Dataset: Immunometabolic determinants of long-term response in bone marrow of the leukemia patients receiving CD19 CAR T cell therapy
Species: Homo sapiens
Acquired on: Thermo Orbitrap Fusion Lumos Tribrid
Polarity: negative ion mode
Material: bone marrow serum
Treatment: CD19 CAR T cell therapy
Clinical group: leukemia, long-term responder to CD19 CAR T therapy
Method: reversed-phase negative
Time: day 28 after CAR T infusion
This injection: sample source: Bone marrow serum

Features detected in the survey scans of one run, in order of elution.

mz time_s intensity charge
153.019 422 2.2e5 -
672.245 422 1.2e6 2
211.098 422 9.7e5 -
1323.513 422 5.2e5 1
277.069 422 4.8e5 -
687.710 422 3.0e5 2
144.923 422 2.5e5 -
692.218 422 2.5e5 2
683.236 422 2.2e5 2
323.075 422 1.8e5 -
1060.523 422 1.7e5 -
185.082 422 1.6e5 -
1187.593 423 3.3e5 2
236.093 424 5.4e5 -
272.054 425 2.3e5 -
164.927 425 2.0e5 -
703.230 426 5.5e5 1
127.076 426 4.1e5 -
362.102 426 2.8e5 -
261.134 426 4.2e5 -
519.151 426 4.1e5 -
707.763 426 3.5e5 -
200.129 427 2.0e5 -
359.125 427 2.9e5 -
197.082 427 2.5e5 -
381.076 427 2.2e5 -
134.895 427 2.1e5 -
317.114 428 8.8e5 1
178.296 428 1.8e5 -
708.255 429 1.0e6 2
723.720 429 2.7e5 2
719.246 429 2.3e5 2
231.124 429 2.3e5 -
716.238 429 1.8e5 -
1395.533 429 1.7e5 1
101.941 429 1.7e5 -
745.736 430 3.0e5 2
451.141 430 1.9e5 -
141.092 430 1.8e5 -
543.281 430 3.5e5 -
273.124 431 4.6e5 -
255.114 431 4.2e5 -
178.297 432 3.3e5 -
129.936 432 1.9e5 -
199.098 432 2.6e5 -
230.956 432 2.0e5 -
151.071 433 7.0e5 -
130.993 433 5.9e5 -
180.973 433 5.8e5 -
525.234 433 4.3e5 -
692.187 433 4.2e5 2
115.921 433 3.8e5 -
464.302 433 3.1e5 -
343.140 433 2.9e5 -
666.175 433 2.8e5 -
615.247 433 2.4e5 -
239.015 433 2.4e5 -
665.696 433 2.1e5 -
254.990 433 2.1e5 -
297.134 433 2.1e5 -
313.032 433 1.9e5 -
315.099 433 1.8e5 -
281.025 433 1.8e5 -
209.927 433 1.8e5 -
301.129 433 1.6e5 -
655.185 433 8.8e5 2
647.703 433 7.5e5 2
659.693 433 5.4e5 2
173.082 433 5.2e5 -
137.388 433 4.9e5 -
662.182 433 4.5e5 2
224.062 433 4.3e5 -
194.989 433 4.2e5 -
121.044 433 4.0e5 -
1280.443 433 3.4e5 1
100.934 433 3.0e5 -
643.196 433 2.8e5 -
224.999 433 2.2e5 -
117.019 433 1.9e5 -
352.854 433 1.9e5 -
146.987 433 1.8e5 -
668.699 433 1.8e5 2
205.029 433 1.7e5 -
543.281 434 5.5e5 -
129.056 434 4.8e5 -
154.974 435 1.7e5 -
589.233 435 4.3e5 1
509.239 435 2.2e5 -
405.177 435 2.0e5 -
158.979 436 4.0e5 1
144.046 437 2.8e5 -
351.111 437 1.7e5 -
209.080 438 5.3e5 -
125.097 438 2.4e5 -
189.113 438 2.0e5 -
273.124 439 4.6e5 -
1209.554 439 4.3e5 2
255.114 439 3.5e5 1
317.114 439 3.0e5 -
494.194 439 4.5e5 1
